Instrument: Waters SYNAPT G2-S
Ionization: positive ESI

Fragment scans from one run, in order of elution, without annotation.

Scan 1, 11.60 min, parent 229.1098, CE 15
MINOR (≤ 25 %): [212.1450	190.1092	174.8811	168.0844	108.0424	176.1419	213.7770	95.0685]
MAJOR (> 25 %): [151.0620	105.0553]

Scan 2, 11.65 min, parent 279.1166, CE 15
MINOR (≤ 25 %): [173.0800	163.1745	157.0738	225.2668	229.0357	105.9549	89.8707	270.9765]
MAJOR (> 25 %): [201.0690	279.1130]

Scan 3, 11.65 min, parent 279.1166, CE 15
MINOR (≤ 25 %): [256.8557	152.0849	181.1133	183.0642	128.0856	109.0883	191.1441	212.7781]
MAJOR (> 25 %): [201.0697	279.1139]

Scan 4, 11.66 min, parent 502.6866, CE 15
MINOR (≤ 25 %): [219.2320	243.1402	119.0614	159.0828	183.0642	410.3694	142.1064]
MAJOR (> 25 %): [261.1496	136.0848	428.0541]

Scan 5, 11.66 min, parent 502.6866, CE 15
MINOR (≤ 25 %): [428.0541	132.0716	121.1263	177.0168	422.4142	72.0634	113.0808	159.0820]
MAJOR (> 25 %): [261.1507	136.0849]

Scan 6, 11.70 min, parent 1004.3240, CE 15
MINOR (≤ 25 %): [428.0553	395.2921	136.0847	499.3540	159.0817	261.1529	261.1465]
MAJOR (> 25 %): [497.3559	1004.3248	498.3593]

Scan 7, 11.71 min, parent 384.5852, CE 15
MINOR (≤ 25 %): [219.1672	264.1464	164.1740	253.9146]
MAJOR (> 25 %): [136.0856	305.2022	105.0926	87.0754	99.0059	285.2206]

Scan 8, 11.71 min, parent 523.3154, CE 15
MINOR (≤ 25 %): [136.0875	387.0423	363.7419	310.9910	380.1383	332.1835	387.3165	391.0313]
MAJOR (> 25 %): [385.3111	386.3132]

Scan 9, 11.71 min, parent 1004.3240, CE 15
MINOR (≤ 25 %): [428.0551	499.3644	136.0847	261.1512	395.2948	330.0860	396.2916]
MAJOR (> 25 %): [497.3564	1004.3233	498.3595]

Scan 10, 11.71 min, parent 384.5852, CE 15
MINOR (≤ 25 %): [191.8937	366.3070	214.1705	136.0718	326.1679	268.2907	325.3157	163.1750]
MAJOR (> 25 %): [136.0838	136.0877]

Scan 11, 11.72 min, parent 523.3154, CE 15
MINOR (≤ 25 %): [387.3246	136.0847	523.3166	432.1533	314.9911	514.2847	385.9252	401.2829]
MAJOR (> 25 %): [385.3123	386.3157]

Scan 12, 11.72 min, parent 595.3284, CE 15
MINOR (≤ 25 %): [262.1528	499.3604	184.1208	595.3313	359.1264	142.1107	183.0670]
MAJOR (> 25 %): [497.3551	261.1503	498.3577]

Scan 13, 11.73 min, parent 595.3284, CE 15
MINOR (≤ 25 %): [359.1258	184.1201	499.3592	595.3273	142.1080	262.1533	243.1407]
MAJOR (> 25 %): [497.3575	261.1506	498.3603]

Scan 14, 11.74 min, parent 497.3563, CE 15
MINOR (≤ 25 %): [98.9385	184.1220	337.3065	189.1962	261.1566	484.6614	481.5089	207.7604]
MAJOR (> 25 %): [497.3587	364.2563]

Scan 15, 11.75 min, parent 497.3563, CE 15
MINOR (≤ 25 %): [184.1203	441.3567	336.0777	243.1349	149.1583	237.2482	180.0717	387.7783]
MAJOR (> 25 %): [497.3569	261.1489]

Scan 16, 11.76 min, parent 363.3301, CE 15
MAJOR (> 25 %): [65.0958	330.8230	100.0219	314.9098	284.0765	172.9961	79.0607	307.2361	111.9296	65.9749]

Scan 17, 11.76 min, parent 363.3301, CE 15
MAJOR (> 25 %): [345.1831	274.1964	356.9440	307.2929	255.3200	203.1739	254.0888	234.0638	322.2234	126.0785]

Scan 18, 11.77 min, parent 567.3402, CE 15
MINOR (≤ 25 %): [430.3424	430.3350	403.0877	472.3497	471.3451	345.2329	149.9159	188.1621	543.7545]
MAJOR (> 25 %): [429.3371]

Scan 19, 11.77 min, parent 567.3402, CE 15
MINOR (≤ 25 %): [261.1510	471.3366	87.0484	494.5412	451.6695	521.3871	565.7891	361.6844]
MAJOR (> 25 %): [429.3355	430.3408]

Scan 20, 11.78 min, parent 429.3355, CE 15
MINOR (≤ 25 %): [169.8261	298.0463	337.0967	86.8722	331.1396	190.2035	75.0196	82.0345	254.2708]
MAJOR (> 25 %): [429.3384]

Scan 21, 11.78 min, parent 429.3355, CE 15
MINOR (≤ 25 %): [392.6842	64.0803	136.0858	223.1572	291.0069	369.8672	386.3792	327.0994	313.1940]
MAJOR (> 25 %): [429.3374]

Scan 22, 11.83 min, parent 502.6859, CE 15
MINOR (≤ 25 %): [428.0527	262.1507	497.3578	478.6974	486.7776	95.1063	204.1736	411.3633]
MAJOR (> 25 %): [136.0846	261.1497]

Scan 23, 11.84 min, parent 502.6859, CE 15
MINOR (≤ 25 %): [428.0504	324.2856	370.1614	95.0665	262.1503	312.0734	88.0424	137.0878]
MAJOR (> 25 %): [261.1505	136.0850]

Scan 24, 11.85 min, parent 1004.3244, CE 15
MINOR (≤ 25 %): [498.3607	428.0554	136.0845	499.3554	498.3512	395.2908	261.1467	159.0821]
MAJOR (> 25 %): [497.3557	1004.3215]

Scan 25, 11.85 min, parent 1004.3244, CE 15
MINOR (≤ 25 %): [499.3579	136.0850	261.1507	395.2911	410.0446	595.3271]
MAJOR (> 25 %): [497.3559	1004.3230	498.3581	428.0551]

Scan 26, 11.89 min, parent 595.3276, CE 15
MINOR (≤ 25 %): [595.3323	359.1226	499.3568	243.1413	99.0058	124.0976	99.0775]
MAJOR (> 25 %): [497.3568	261.1501	498.3602]

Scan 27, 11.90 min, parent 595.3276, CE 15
MINOR (≤ 25 %): [498.3538	184.1206	499.3568	595.3281	262.1532	498.3651	243.1404	183.0672]
MAJOR (> 25 %): [497.3562	261.1497]

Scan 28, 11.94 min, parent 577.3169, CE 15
MINOR (≤ 25 %): [323.1030	342.1115	257.0376	577.3217	166.1102	243.1355	361.2136]
MAJOR (> 25 %): [341.1140	264.0869	192.0660]

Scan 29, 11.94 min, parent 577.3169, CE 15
MINOR (≤ 25 %): [323.1042	577.3157	342.1210	343.1156	243.1401	222.0764	193.0682]
MAJOR (> 25 %): [341.1155	264.0858	192.0668]

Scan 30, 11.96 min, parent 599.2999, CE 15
MINOR (≤ 25 %): [407.2901	408.2916	489.3244	583.4501	363.0843	73.0172	426.8319	307.8098	510.1407]
MAJOR (> 25 %): [599.2975]

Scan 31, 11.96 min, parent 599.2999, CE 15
MINOR (≤ 25 %): [489.3313	408.2994	409.2930	295.3000	551.7897	519.3328	594.6626	585.8578]
MAJOR (> 25 %): [599.3010	407.2883]

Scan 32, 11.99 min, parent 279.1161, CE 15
MINOR (≤ 25 %): [202.0741	128.0849	202.1503	133.0445	171.0557	262.1786	138.1142]
MAJOR (> 25 %): [201.0705	173.0757	279.1182]

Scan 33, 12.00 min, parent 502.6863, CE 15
MINOR (≤ 25 %): [428.0514	434.3008	397.3336	111.1044	136.9895	429.1140	91.0919	273.1586]
MAJOR (> 25 %): [261.1505	136.0842]

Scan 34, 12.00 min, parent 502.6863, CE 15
MINOR (≤ 25 %): [136.0833	88.0411	428.0506	159.0814	192.0639	262.1566	490.0113]
MAJOR (> 25 %): [261.1504	136.0876	261.1563]

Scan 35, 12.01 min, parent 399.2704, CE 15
MAJOR (> 25 %): [294.9036	296.3162	142.8347	311.3095	109.8703	168.1430	156.0632	73.0125	214.2316	316.0914]

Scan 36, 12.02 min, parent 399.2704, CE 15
MINOR (≤ 25 %): [252.8006]
MAJOR (> 25 %): [296.3166	75.9779	116.0992	318.3839	297.3211	207.7993	282.2995	173.8384	99.0061]

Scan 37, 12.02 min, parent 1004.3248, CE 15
MINOR (≤ 25 %): [136.0853	261.1493	499.3620	395.2906	159.0824	410.0414]
MAJOR (> 25 %): [497.3556	1004.3251	498.3605	428.0556]

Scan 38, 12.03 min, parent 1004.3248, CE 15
MINOR (≤ 25 %): [498.3611	428.0525	499.3682	499.3521	136.0832	395.2937	136.0880	159.0834]
MAJOR (> 25 %): [497.3553	1004.3250]

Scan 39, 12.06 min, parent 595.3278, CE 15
MINOR (≤ 25 %): [498.3564	499.3519	595.3297	484.1251	183.0683	405.2435]
MAJOR (> 25 %): [497.3541	261.1469	497.3645	261.1534]

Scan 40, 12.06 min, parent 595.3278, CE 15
MINOR (≤ 25 %): [499.3553	498.3646	407.2875	498.3545	262.1539	184.1198	243.1295	243.1414]
MAJOR (> 25 %): [497.3553	261.1517]

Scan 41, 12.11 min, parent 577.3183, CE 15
MINOR (≤ 25 %): [323.1035	114.0606	343.1145	577.3181	222.0772	342.1106	166.1092]
MAJOR (> 25 %): [341.1141	264.0870	192.0648]

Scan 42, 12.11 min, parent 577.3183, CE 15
MINOR (≤ 25 %): [265.0898	222.0741	166.1092	342.1172	323.1100	323.1023	114.0597]
MAJOR (> 25 %): [341.1133	264.0859	192.0665]

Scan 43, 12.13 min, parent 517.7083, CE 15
MAJOR (> 25 %): [261.1476	453.1129	136.0846	256.1328	177.0157	515.9789	295.8909	385.6912	506.1406	330.1912]

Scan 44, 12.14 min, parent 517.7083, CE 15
MINOR (≤ 25 %): [423.7648]
MAJOR (> 25 %): [136.0845	261.1500	153.8663	262.1515	474.9231	284.1012	72.0633	341.1086	323.0786]

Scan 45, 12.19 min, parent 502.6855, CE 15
MAJOR (> 25 %): [261.1495	136.0858	115.9790	459.7657	421.4590	483.5233	221.0130	92.9811	319.1515	421.6724]

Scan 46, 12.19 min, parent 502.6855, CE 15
MINOR (≤ 25 %): [379.1800	421.7449	407.3595	206.9010	461.1747	486.8486	313.7892	417.9539]
MAJOR (> 25 %): [136.0850	261.1501]

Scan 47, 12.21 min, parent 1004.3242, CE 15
MINOR (≤ 25 %): [915.1245	136.0860	395.2919	159.0827	429.0571	499.3698]
MAJOR (> 25 %): [497.3553	1004.3311	498.3588	428.0504]

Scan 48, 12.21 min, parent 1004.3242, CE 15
MINOR (≤ 25 %): [498.3547	136.0863	498.3659	499.3719	595.3315	889.8017	330.0837]
MAJOR (> 25 %): [497.3559	1004.3228	428.0521]

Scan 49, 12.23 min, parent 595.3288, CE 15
MINOR (≤ 25 %): [359.1314	142.1103	359.1243	130.1073	88.0435	407.2880]
MAJOR (> 25 %): [497.3539	261.1507	498.3559	243.1392]

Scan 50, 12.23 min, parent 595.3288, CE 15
MINOR (≤ 25 %): [499.3616	359.1226	499.3448	262.1523	595.3280	173.1254]
MAJOR (> 25 %): [497.3566	498.3593	261.1471	261.1527]

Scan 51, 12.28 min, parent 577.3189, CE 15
MINOR (≤ 25 %): [166.1104	503.1781	399.0696	52.0509	340.7320	78.0576]
MAJOR (> 25 %): [264.0835	341.1152	192.0667	342.1190]

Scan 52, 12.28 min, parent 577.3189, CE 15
MINOR (≤ 25 %): [210.0766	265.0910	124.1004	166.1067	577.3138	222.0767]
MAJOR (> 25 %): [341.1150	264.0854	192.0652	342.1149]

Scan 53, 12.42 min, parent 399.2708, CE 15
MAJOR (> 25 %): [296.3150	232.1990	328.0098	323.9638	290.0754	197.8922	180.8721	252.1890	297.3258	224.1726]

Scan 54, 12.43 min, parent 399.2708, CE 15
MAJOR (> 25 %): [296.3148	223.8091	132.1298	272.0023	283.2851	334.1519	278.7525	336.0522	277.0790	314.7221]

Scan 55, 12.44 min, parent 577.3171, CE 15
MINOR (≤ 25 %): [165.0576	243.1391	273.3249	222.0696	342.1158	341.1075	177.0027]
MAJOR (> 25 %): [264.0857	341.1156	192.0654]

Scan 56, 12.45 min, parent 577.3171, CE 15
MINOR (≤ 25 %): [307.8394	114.0583	293.2407	165.0615]
MAJOR (> 25 %): [341.1121	264.0877	192.0660	341.1195	342.1193	265.0858]

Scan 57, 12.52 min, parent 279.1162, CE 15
MINOR (≤ 25 %): [202.0727	171.0597	251.3179	82.8680	96.0856	263.2390	237.7467]
MAJOR (> 25 %): [201.0699	279.1172	173.0802]

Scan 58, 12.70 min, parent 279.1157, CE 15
MINOR (≤ 25 %): [171.0591	173.0766	172.1376	202.0734	128.0840	178.1477	272.0076	134.0924]
MAJOR (> 25 %): [201.0707	279.1167]

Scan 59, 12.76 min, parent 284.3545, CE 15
MINOR (≤ 25 %): [200.0390	256.9176	188.9897	130.0929	200.9506	126.1395	261.2205	82.9417	109.0553]
MAJOR (> 25 %): [284.3526]

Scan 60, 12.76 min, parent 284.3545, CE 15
MINOR (≤ 25 %): [148.0863	163.0008	109.0632	232.8322	265.9689	130.1376	277.1790	136.8386	130.0778]
MAJOR (> 25 %): [284.3554]

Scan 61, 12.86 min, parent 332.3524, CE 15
MAJOR (> 25 %): [240.2951	91.0754	332.3516	238.2797	280.8113	156.0771	85.0211	115.0743	184.8249	93.0934]

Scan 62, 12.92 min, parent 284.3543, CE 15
MINOR (≤ 25 %): [164.1466	157.0387	96.0875	263.8258	257.2850	242.0040	128.1706	220.0646	196.1804]
MAJOR (> 25 %): [284.3535]

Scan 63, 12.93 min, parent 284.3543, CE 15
MINOR (≤ 25 %): [165.8769	135.1246	67.0724	75.0443	240.2528	238.7857	171.1384	202.0518	224.1655]
MAJOR (> 25 %): [284.3546]

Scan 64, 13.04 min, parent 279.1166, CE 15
MINOR (≤ 25 %): [204.8366	202.0735	128.0839	193.8898	203.8237	200.0145	191.0086]
MAJOR (> 25 %): [201.0701	183.0619	279.1176]

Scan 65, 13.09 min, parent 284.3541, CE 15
MINOR (≤ 25 %): [215.1260	240.2527	52.9053	69.9779	109.9171	115.8379	128.0166	109.0838	117.8388]
MAJOR (> 25 %): [284.3539]

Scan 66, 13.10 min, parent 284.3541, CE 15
MINOR (≤ 25 %): [53.0564	175.8167	67.0717	165.0887	247.1177	246.1670	249.2693	105.9996	199.1354]
MAJOR (> 25 %): [284.3547]

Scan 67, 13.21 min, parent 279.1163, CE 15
MINOR (≤ 25 %): [202.0724	95.0279	227.9311	233.2326	123.0224	141.0928	129.0950]
MAJOR (> 25 %): [201.0706	279.1165	173.0749]

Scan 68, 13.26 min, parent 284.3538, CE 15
MINOR (≤ 25 %): [211.1418	165.8849	71.9762	172.8265	182.1782	240.1521	73.1031	150.0738	97.9584]
MAJOR (> 25 %): [284.3537]

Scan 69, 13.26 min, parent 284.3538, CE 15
MINOR (≤ 25 %): [257.7809	177.2076	119.1392	201.1151	135.8912	242.9001	205.1020	165.0916	90.0586]
MAJOR (> 25 %): [284.3542]

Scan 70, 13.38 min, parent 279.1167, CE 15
MINOR (≤ 25 %): [140.0104	202.0738	133.0463	219.1327	128.8593	81.0542	201.1740]
MAJOR (> 25 %): [201.0688	279.1154	173.0775]

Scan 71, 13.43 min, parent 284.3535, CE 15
MINOR (≤ 25 %): [76.0416	151.0281	133.0387	71.0492	152.8922	255.7604	262.0547	194.9092	153.0744]
MAJOR (> 25 %): [284.3536]

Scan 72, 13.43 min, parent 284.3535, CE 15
MINOR (≤ 25 %): [77.9189	101.8782	101.0571	268.8694	128.1681	165.1839	240.2606	146.1183	190.1821]
MAJOR (> 25 %): [284.3546]

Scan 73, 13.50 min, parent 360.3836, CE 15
MINOR (≤ 25 %): [119.1071	91.0772	226.8641	172.0534	285.2628	202.1331	183.8132]
MAJOR (> 25 %): [360.3845	161.0556	268.3229]

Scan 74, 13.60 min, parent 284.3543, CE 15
MINOR (≤ 25 %): [212.1686	58.9877	157.8549	95.0447	150.9117	193.0259	136.9699	97.1351	126.9547]
MAJOR (> 25 %): [284.3538]

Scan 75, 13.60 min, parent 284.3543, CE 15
MINOR (≤ 25 %): [117.0248	213.9789	53.9193	60.0614	219.1013	51.0545	244.1140	83.0641	267.2097]
MAJOR (> 25 %): [284.3538]

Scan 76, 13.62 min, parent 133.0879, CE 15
MAJOR (> 25 %): [116.8472	87.9259	81.9639	111.0897	126.8775	106.9159	53.0373	58.9997	65.9213	74.0611]

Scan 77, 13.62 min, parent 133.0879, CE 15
MAJOR (> 25 %): [119.0672	85.0019	103.0753]

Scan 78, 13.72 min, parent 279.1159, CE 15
MINOR (≤ 25 %): [225.0087	171.0580	183.0565	173.0756	187.0784	202.0762	124.0292]
MAJOR (> 25 %): [201.0701	67.0681	279.1143]

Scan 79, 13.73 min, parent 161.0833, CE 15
MINOR (≤ 25 %): [75.0348	62.0267	75.0409	161.0838]
MAJOR (> 25 %): [133.0891	90.0673	103.0764	118.0639	106.0747	105.0944]

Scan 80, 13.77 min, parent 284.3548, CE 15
MINOR (≤ 25 %): [279.2168	53.9058	152.0408	205.0638	198.9804	185.9438	252.0737	229.0644	86.9429]
MAJOR (> 25 %): [284.3553]

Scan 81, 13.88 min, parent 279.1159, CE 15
MINOR (≤ 25 %): [173.0757	147.0847	171.0596	103.0238	128.9724	128.0841	233.9063	144.0804]
MAJOR (> 25 %): [201.0698	279.1158]

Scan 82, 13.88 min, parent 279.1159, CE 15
MINOR (≤ 25 %): [202.0746	173.0726	128.0870	183.0584	171.0641	152.0832	143.0809]
MAJOR (> 25 %): [201.0698	279.1159	197.9036]

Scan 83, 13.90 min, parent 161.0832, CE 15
MINOR (≤ 25 %): [134.0937]
MAJOR (> 25 %): [133.0864	79.0733	105.0809	105.0930	133.0910	103.0749	116.0790	90.0683	115.0758]

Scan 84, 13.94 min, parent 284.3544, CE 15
MINOR (≤ 25 %): [193.0921	109.0221	58.9853	210.1136	264.9290	183.1991	217.1858	115.9317	169.1060]
MAJOR (> 25 %): [284.3552]

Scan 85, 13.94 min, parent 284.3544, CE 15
MINOR (≤ 25 %): [265.2776	280.2381	150.9332	237.8512	255.1112	158.9601	222.2440	242.0730	132.0679]
MAJOR (> 25 %): [284.3535]

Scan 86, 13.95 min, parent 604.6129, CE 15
MINOR (≤ 25 %): [265.2932	282.2991	604.6175	264.0895	340.3838	342.1299	93.0794	247.2685]
MAJOR (> 25 %): [264.2920	341.1157]

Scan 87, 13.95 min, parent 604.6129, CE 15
MINOR (≤ 25 %): [604.6160	288.0623	341.1165	282.2999	192.0650	265.2921	252.2918	269.0034]
MAJOR (> 25 %): [264.2911	264.0873]

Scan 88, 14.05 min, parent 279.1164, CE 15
MINOR (≤ 25 %): [172.9899	170.0521	173.0785	212.9257	177.1081	264.2423]
MAJOR (> 25 %): [201.0703	279.1160	202.0741	171.0603]

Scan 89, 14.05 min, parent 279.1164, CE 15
MINOR (≤ 25 %): [160.9258	169.8799	122.0765	173.0827	129.0902	89.9286	173.0736]
MAJOR (> 25 %): [201.0708	279.1153	160.8372]

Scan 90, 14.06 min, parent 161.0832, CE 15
MAJOR (> 25 %): [118.0633	103.0749	154.0270	64.0613	109.0487	133.0862	97.9920	123.0363	97.0875	106.8966]

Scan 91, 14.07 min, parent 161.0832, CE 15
MINOR (≤ 25 %): [91.0699	105.0879]
MAJOR (> 25 %): [133.0860	105.0933	118.0622	90.0672	118.0677	57.9379	103.0742]

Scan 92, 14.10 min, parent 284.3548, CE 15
MINOR (≤ 25 %): [230.2309	149.1900	59.8989	146.0042	268.3186	266.3292	271.2466	278.3061	176.9900]
MAJOR (> 25 %): [284.3534]

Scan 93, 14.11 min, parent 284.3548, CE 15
MINOR (≤ 25 %): [143.1080	91.0770	265.9719	120.8776	228.2316	229.1834	267.8389	54.9447	222.1903]
MAJOR (> 25 %): [284.3538]

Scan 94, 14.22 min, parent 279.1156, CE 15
MINOR (≤ 25 %): [202.0738	54.9060	84.8970	238.2766	83.0720	169.0378	129.0946]
MAJOR (> 25 %): [201.0714	279.1143	173.0772]

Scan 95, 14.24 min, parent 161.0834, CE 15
MINOR (≤ 25 %): [123.0625	58.0319]
MAJOR (> 25 %): [134.0916	88.0393	59.9748	105.0563	133.0862	145.1045	115.0758]

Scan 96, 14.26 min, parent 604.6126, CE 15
MINOR (≤ 25 %): [137.9947	179.1290	313.6813	586.5979	477.1575]
MAJOR (> 25 %): [264.2892	264.2948	265.2948	604.6154	282.3029]

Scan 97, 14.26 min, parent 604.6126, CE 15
MINOR (≤ 25 %): [604.6133	192.0644	252.2957	341.1147	199.1410	264.0858	265.2947	282.3064	265.2886]
MAJOR (> 25 %): [264.2918]

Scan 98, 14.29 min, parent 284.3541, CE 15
MINOR (≤ 25 %): [257.0844	108.0988	64.9186	226.1331	241.7242	156.9089	115.1086	133.1290	198.2105]
MAJOR (> 25 %): [284.3533]

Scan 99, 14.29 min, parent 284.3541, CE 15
MINOR (≤ 25 %): [188.2100	216.8332	237.9840	223.9048]
MAJOR (> 25 %): [284.3527	174.1252	105.9790	155.1112	244.8041	215.2291]

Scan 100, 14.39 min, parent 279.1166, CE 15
MINOR (≤ 25 %): [172.1218	113.0910	156.8307	202.0741	111.1385	215.9909	227.2687	233.9168]
MAJOR (> 25 %): [201.0688	279.1175]

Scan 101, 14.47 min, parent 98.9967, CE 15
MAJOR (> 25 %): [73.0419	84.0859	53.8986	86.8947	78.8707	61.0282	69.0881	51.9605	77.0203	75.8960]

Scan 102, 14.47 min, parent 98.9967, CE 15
MAJOR (> 25 %): [93.9665	79.4930	56.9013]

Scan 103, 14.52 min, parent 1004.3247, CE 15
MINOR (≤ 25 %): [428.0540	499.3587	428.0655	159.0821	136.0855	261.1497	395.2912]
MAJOR (> 25 %): [497.3558	498.3591	1004.3216]

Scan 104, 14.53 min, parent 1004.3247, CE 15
MINOR (≤ 25 %): [395.2870	499.3659	499.3526	428.0526	99.0773	429.0639	261.1514]
MAJOR (> 25 %): [497.3563	498.3582	1004.3132]

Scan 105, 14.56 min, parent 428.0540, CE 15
MINOR (≤ 25 %): [124.0548	226.2315	148.1330	380.7985	312.3213]
MAJOR (> 25 %): [136.0856	184.0979	321.3647	318.1964	190.1291]

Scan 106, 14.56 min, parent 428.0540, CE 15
MAJOR (> 25 %): [136.0855	86.0786	142.1106	356.2073	311.3094	136.0751	373.2025	201.2013	417.2018	384.3297]

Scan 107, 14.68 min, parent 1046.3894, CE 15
MAJOR (> 25 %): [984.4667	938.3444	185.2381	61.0853	914.4862	935.7759	993.6775	957.6115	951.6269	901.1483]

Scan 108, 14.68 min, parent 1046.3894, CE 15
MAJOR (> 25 %): [965.8587	1026.3917	850.3518	1032.0983	1046.3937	1032.0002	985.4966	1033.5808	1035.3130	269.9927]

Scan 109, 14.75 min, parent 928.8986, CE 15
MAJOR (> 25 %): [913.5365	192.0638	780.1438	900.9470	872.1254	919.0016	871.8593	99.1146	917.1109	92.0652]

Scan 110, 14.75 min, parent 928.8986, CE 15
MAJOR (> 25 %): [793.6893	241.9641	520.8136	828.3932	813.7099	274.7418	885.9728	816.7092	377.0830	334.9594]

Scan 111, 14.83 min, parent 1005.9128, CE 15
MAJOR (> 25 %): [124.0570	917.0820	341.2455	994.6219	982.9082	988.9452	892.5272	912.8448	959.0096	980.4277]

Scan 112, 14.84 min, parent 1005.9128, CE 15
MAJOR (> 25 %): [937.7934	969.2215	736.7068	1002.8501	201.9186	768.8093	964.9725	238.9681	864.6482	1004.2667]
